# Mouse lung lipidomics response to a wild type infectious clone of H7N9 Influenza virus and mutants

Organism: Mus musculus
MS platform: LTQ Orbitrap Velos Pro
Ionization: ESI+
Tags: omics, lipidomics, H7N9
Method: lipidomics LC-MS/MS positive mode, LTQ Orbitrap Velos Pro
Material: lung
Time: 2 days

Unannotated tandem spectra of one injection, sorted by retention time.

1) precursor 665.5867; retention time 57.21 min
184.072 12
439.198 5
440.204 16
441.207 15
495.264 13
496.266 73
497.269 100
552.329 22
553.332 52
609.394 13

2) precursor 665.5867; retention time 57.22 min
552.415 6
553.404 14
602.604 1
608.527 20
609.481 100
610.408 2
630.637 8
647.654 7
648.678 3
665.593 7

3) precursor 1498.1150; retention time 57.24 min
605.481 28
723.741 31
735.717 74
736.691 74
747.646 33
749.793 41
750.868 45
763.214 100
763.853 66
803.717 27

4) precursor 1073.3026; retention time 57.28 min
281.161 15
355.215 21
357.088 18
429.019 13
498.417 25
503.546 12
505.027 10
1038.103 12
1039.332 100
1056.081 29

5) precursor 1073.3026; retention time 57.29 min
355.153 42
356.257 17
429.182 22
504.335 12
909.103 13
1022.132 19
1038.349 100
1055.063 40
1056.379 25
1064.143 12

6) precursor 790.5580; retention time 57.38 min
183.994 33
185.000 5
385.269 11
406.297 35
605.598 100
610.651 5
649.545 31
731.559 4
747.579 26
772.630 10

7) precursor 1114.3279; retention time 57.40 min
460.088 19
639.363 21
883.484 20
1041.047 20
1057.828 32
1071.766 19
1079.562 24
1082.729 21
1097.126 100
1098.148 70

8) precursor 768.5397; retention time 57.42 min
184.060 2
563.647 2
585.684 2
627.641 100
628.437 4
645.669 2
708.870 5
709.608 59
710.282 2
725.578 29

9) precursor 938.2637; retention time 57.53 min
282.102 68
342.201 48
355.144 100
356.099 96
373.112 49
446.122 30
447.115 93
503.338 74
590.480 37
878.789 45

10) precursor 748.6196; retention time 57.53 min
184.035 100
185.014 17
185.993 6
364.288 4
385.259 2
606.770 2
607.624 14
624.648 12
705.612 1
730.744 2

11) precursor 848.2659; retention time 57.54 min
184.047 20
266.973 21
281.021 25
341.029 29
355.090 68
371.102 100
429.117 49
445.139 80
519.191 29
707.735 19

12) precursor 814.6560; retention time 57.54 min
124.999 4
184.072 100
185.076 22
186.077 11

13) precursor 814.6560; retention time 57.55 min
184.009 100
184.993 33
185.991 12
186.970 2
629.572 33
630.461 2
673.653 7
771.566 4
795.839 4
796.771 16

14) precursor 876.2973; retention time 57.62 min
184.008 13
371.189 18
445.108 14
798.581 31
799.597 26
815.733 29
816.692 56
817.641 100
857.717 84
858.672 84

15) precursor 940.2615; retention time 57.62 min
282.181 20
357.124 22
709.864 24
757.805 29
877.813 22
880.767 56
897.171 22
921.979 20
922.763 100
923.730 24

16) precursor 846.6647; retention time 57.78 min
184.025 18
661.701 31
705.661 100
783.855 6
786.699 12
787.635 43
788.668 7
801.776 9
803.680 14
828.789 18

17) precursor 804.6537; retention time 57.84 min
184.002 39
392.280 100
413.281 44
420.333 47
663.609 29
745.571 40
746.634 34
760.620 30
761.589 33
786.663 62

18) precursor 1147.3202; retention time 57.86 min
281.092 10
341.118 9
355.095 17
357.079 10
429.105 19
430.055 10
431.082 16
504.181 8
1112.265 19
1113.309 100

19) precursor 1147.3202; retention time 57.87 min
281.143 8
341.060 10
355.102 23
356.091 10
429.170 16
430.120 19
445.223 6
503.273 6
1111.036 10
1112.304 100

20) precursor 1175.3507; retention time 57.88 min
341.080 32
355.133 86
356.106 53
371.059 28
429.117 100
430.078 53
431.121 46
445.082 30
505.115 27
1113.373 57

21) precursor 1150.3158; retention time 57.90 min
355.149 5
356.128 8
357.134 13
429.132 17
430.144 12
431.188 15
447.240 7
505.326 7
506.330 6
1115.224 100

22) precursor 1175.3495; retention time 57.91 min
281.106 25
341.066 33
355.056 87
356.022 20
371.158 31
429.109 100
430.159 55
503.143 24
504.239 22
1112.369 45

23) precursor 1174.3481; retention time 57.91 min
267.016 12
281.081 27
325.071 8
341.065 39
355.124 97
371.192 19
429.059 100
445.125 21
503.120 40
1111.232 36

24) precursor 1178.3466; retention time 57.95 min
283.149 36
341.033 35
355.125 100
357.190 41
429.161 54
430.213 43
431.225 89
445.178 34
505.248 58
1115.443 43

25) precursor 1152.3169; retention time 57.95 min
128.031 100
181.902 81
217.082 75
272.137 73
449.733 85
511.004 93
592.784 90
766.451 99
800.704 79
841.183 84

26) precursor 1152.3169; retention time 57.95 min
355.083 8
356.061 9
357.050 18
431.110 20
431.994 7
433.128 16
507.219 10
1115.379 8
1116.662 31
1117.339 100

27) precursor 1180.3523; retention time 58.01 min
268.971 36
355.242 53
356.125 63
357.035 100
358.160 62
429.272 40
431.128 40
432.141 96
505.181 35
1117.354 76

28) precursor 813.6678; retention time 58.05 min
184.027 100
185.008 19
186.070 5
628.641 4
629.580 3
752.625 2
753.562 19
754.571 10
794.767 10
795.738 15

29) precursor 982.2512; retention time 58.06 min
267.066 21
281.009 44
325.051 19
341.077 56
355.083 100
371.079 75
429.102 64
445.140 77
503.298 17
519.255 22

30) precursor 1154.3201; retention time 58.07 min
1119.455 100

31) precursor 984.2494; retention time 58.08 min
281.148 72
341.071 41
355.112 98
357.146 46
371.143 82
372.205 37
429.200 45
445.127 58
446.151 38
447.217 100

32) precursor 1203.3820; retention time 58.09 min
429.286 93
785.855 71
807.412 50
809.179 52
810.650 55
833.919 68
1060.675 100
1064.383 63
1174.562 79
1185.366 65

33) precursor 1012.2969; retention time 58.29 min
281.021 31
341.091 19
355.075 45
371.120 16
429.061 100
503.117 69
956.558 13
962.457 12
963.318 91
977.264 28

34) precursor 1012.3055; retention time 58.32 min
281.033 36
341.049 27
357.142 30
429.106 69
431.145 30
503.219 36
505.182 43
964.321 27
965.339 100
979.409 44

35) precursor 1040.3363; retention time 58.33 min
280.957 42
324.997 11
341.018 38
355.031 53
371.067 20
429.077 100
445.072 18
503.093 75
963.160 43
977.430 19

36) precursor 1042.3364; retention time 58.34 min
281.010 59
341.063 42
429.147 100
430.168 49
431.164 63
503.183 59
504.295 43
505.228 55
965.346 42
979.402 44

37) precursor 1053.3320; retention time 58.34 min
281.091 23
355.192 54
429.169 100
503.196 31
659.429 17
787.239 24
864.762 22
995.070 27
1036.033 24
1037.244 24

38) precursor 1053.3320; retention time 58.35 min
428.366 34
566.339 39
712.677 34
771.524 37
966.096 50
994.075 64
1017.908 34
1020.718 28
1035.052 100
1036.091 63

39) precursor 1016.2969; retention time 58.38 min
430.112 34
431.227 40
432.077 12
504.241 16
505.224 35
506.476 13
507.260 10
967.311 100
973.629 13
981.362 19

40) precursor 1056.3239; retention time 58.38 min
355.235 37
433.376 100
434.490 20
505.282 45
645.466 37
743.507 25
800.461 23
1000.036 26
1037.965 24
1038.975 31

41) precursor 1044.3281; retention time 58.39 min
343.184 30
356.130 31
357.201 31
430.269 52
431.195 90
505.186 100
506.141 29
507.217 62
967.222 72
981.295 84

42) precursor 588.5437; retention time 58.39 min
262.269 52
280.321 7
313.254 28
314.261 58
315.278 39
553.600 100
554.560 5
558.708 16
570.629 94
571.548 56

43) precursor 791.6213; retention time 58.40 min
98.984 2
124.999 7
127.004 1
184.072 100
185.076 31
186.077 21
187.080 2

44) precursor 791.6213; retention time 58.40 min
184.005 100
184.984 35
185.967 23
187.079 2
527.494 2
649.576 2
650.619 5
747.641 5
748.687 10
773.622 2

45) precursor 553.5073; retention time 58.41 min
123.084 12
125.080 5
137.066 11
151.108 6
165.112 5
221.203 12
222.189 10
239.213 100
240.202 95
241.195 8

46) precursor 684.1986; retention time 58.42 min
149.044 30
221.083 37
225.042 30
239.094 18
285.009 22
299.061 16
341.017 62
355.069 59
359.027 100
429.087 34

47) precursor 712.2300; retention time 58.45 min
149.044 5
184.072 6
266.283 100
294.314 13
299.060 5
341.016 7
355.067 8
359.024 10
439.344 8
551.514 5

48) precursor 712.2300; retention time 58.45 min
266.215 100
355.078 27
429.102 70
503.145 29
577.439 20
593.160 78
666.617 21
667.449 24
694.453 38
695.420 21

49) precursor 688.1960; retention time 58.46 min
343.014 66
357.066 91
359.058 38
360.028 45
361.024 100
362.024 44
363.023 43
431.085 83
432.086 46
433.083 68

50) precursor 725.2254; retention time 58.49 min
361.251 12
364.276 48
365.357 28
579.636 11
600.645 14
601.572 100
680.543 14
681.641 37
682.565 18
707.735 16

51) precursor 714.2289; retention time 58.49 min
267.323 80
283.304 100
355.093 20
378.656 20
430.154 21
431.236 70
595.180 43
653.498 27
670.565 28
697.256 93

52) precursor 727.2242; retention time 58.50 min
364.343 26
365.347 22
602.633 54
603.647 32
629.717 36
667.715 21
683.566 100
684.676 66
708.728 18
709.693 17

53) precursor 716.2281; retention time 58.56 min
184.143 32
283.333 16
309.352 18
310.337 16
364.264 45
378.388 100
575.605 41
609.357 14
653.505 17
698.726 55

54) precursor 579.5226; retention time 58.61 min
239.204 48
240.181 46
247.207 15
248.232 26
265.229 77
266.251 100
267.233 37
314.368 19
321.247 12
322.296 20

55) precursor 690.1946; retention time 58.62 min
149.044 52
151.041 59
223.080 47
227.038 47
287.005 43
343.013 50
345.012 49
361.024 73
362.025 60
363.022 100

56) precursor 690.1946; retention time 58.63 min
344.995 12
357.147 12
358.057 9
359.076 14
431.116 35
432.092 50
433.103 100
434.072 42
435.086 45
690.198 16

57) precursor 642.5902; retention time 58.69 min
283.275 25
284.304 24
313.324 21
314.353 24
361.269 43
578.702 70
579.575 34
623.687 28
624.626 100
625.607 22

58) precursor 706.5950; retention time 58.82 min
184.045 100
313.339 3
314.268 4
392.349 15
393.348 25
394.338 17
564.856 4
565.648 47
643.771 4
688.655 13

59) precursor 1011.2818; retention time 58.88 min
281.094 78
341.001 65
355.138 72
356.083 74
371.065 98
372.171 89
429.093 69
446.202 77
729.539 100
993.268 79

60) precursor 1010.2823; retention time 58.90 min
281.043 49
340.991 47
355.099 75
371.139 80
403.219 25
432.298 26
445.245 51
727.609 27
728.549 100
991.669 38
